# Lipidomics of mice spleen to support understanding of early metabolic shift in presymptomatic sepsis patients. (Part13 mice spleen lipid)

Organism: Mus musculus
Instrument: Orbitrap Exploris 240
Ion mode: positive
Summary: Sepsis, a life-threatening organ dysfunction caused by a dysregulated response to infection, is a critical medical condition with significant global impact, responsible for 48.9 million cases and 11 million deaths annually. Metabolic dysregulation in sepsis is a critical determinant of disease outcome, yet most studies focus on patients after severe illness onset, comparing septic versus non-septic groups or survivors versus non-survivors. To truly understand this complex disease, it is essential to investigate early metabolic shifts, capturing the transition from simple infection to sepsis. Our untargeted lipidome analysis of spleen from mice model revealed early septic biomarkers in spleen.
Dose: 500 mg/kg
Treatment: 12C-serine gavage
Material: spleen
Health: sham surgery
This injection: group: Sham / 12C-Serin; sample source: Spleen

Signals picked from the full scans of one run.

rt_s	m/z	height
1001	777.235	2.4e5
1001	856.305	2.1e5
1001	701.524	2.1e5
1002	202.078	2.3e6
1002	829.725	8.8e5
1002	203.086	5.2e5
1002	764.574	3.3e5
1002	748.545	2.9e5
1002	496.421	2.6e5
1002	845.701	2.5e5
1002	701.632	2.2e5
1002	716.438	2.1e5
1003	984.895	1.6e6
1003	949.758	5.3e5
1003	943.845	3.0e5
1003	708.512	2.6e5
1003	476.306	2.3e5
1003	810.603	2.2e5
1003	424.364	2.2e5
1003	426.342	2.1e5
1003	933.790	1.0e6
1003	970.880	5.3e5
1003	1085.325	4.1e5
1003	512.416	2.9e5
1003	954.846	2.7e5
1003	1087.325	2.6e5
1010	895.773	2.4e5
1010	921.867	2.1e5
1011	890.816	6.6e5
1011	838.786	5.7e5
1011	946.880	5.2e5
1011	864.801	4.3e5
1011	895.853	3.1e5
1011	1322.869	3.0e5
1011	916.831	4.4e5
1011	972.896	2.4e5
1012	696.608	3.1e5
1012	548.504	2.8e5
1012	674.672	2.1e5
1013	1332.317	1.3e6
1013	680.634	9.1e5
1013	1354.251	7.6e5
1013	1026.996	5.8e5
1013	1316.295	5.6e5
1013	1337.268	3.8e5
1017	960.896	1.8e6
1017	909.789	1.3e6
1017	883.773	9.7e5
1017	930.849	8.6e5
1017	925.762	6.3e5
1017	946.880	5.4e5
1017	986.911	4.6e5
1017	935.804	3.8e5
1018	878.817	1.9e6
1018	934.879	1.3e6
1018	852.801	1.1e6
1018	908.864	7.1e5
1018	857.757	4.7e5
1018	899.746	4.3e5
1018	920.864	4.0e5
1018	873.731	2.1e5
1020	1295.177	2.3e5
1031	1028.953	2.2e5
1033	880.833	6.7e5
1033	936.896	4.3e5
1034	885.789	3.5e5
1048	908.864	3.5e5
1048	964.927	2.8e5
1068	1195.124	3.9e5
1082	1263.187	5.9e5
1107	473.377	2.5e5
1142	371.241	4.2e5
1222	228.105	7.8e5
1223	721.579	4.8e5
1241	243.942	2.1e5
1258	216.923	3.1e5
1260	304.300	6.5e5
1260	368.425	4.3e5
1260	332.331	3.0e5
1260	685.436	2.8e5
1260	900.803	2.6e5
1260	892.543	2.3e5
1260	295.957	5.8e5
1260	488.301	3.8e5
1261	226.952	1.4e6
1261	279.179	2.1e5
1262	430.914	5.6e5
1262	272.944	4.8e5
1262	362.926	4.0e5
1262	498.901	3.4e5
1262	566.889	3.4e5
1262	217.105	3.2e5
1262	395.411	3.0e5
1262	408.919	2.9e5
1262	634.876	2.6e5
1262	242.925	2.5e5
1262	424.897	3.2e5
1262	492.884	2.1e5
1262	304.895	2.1e5
1263	288.922	8.0e5
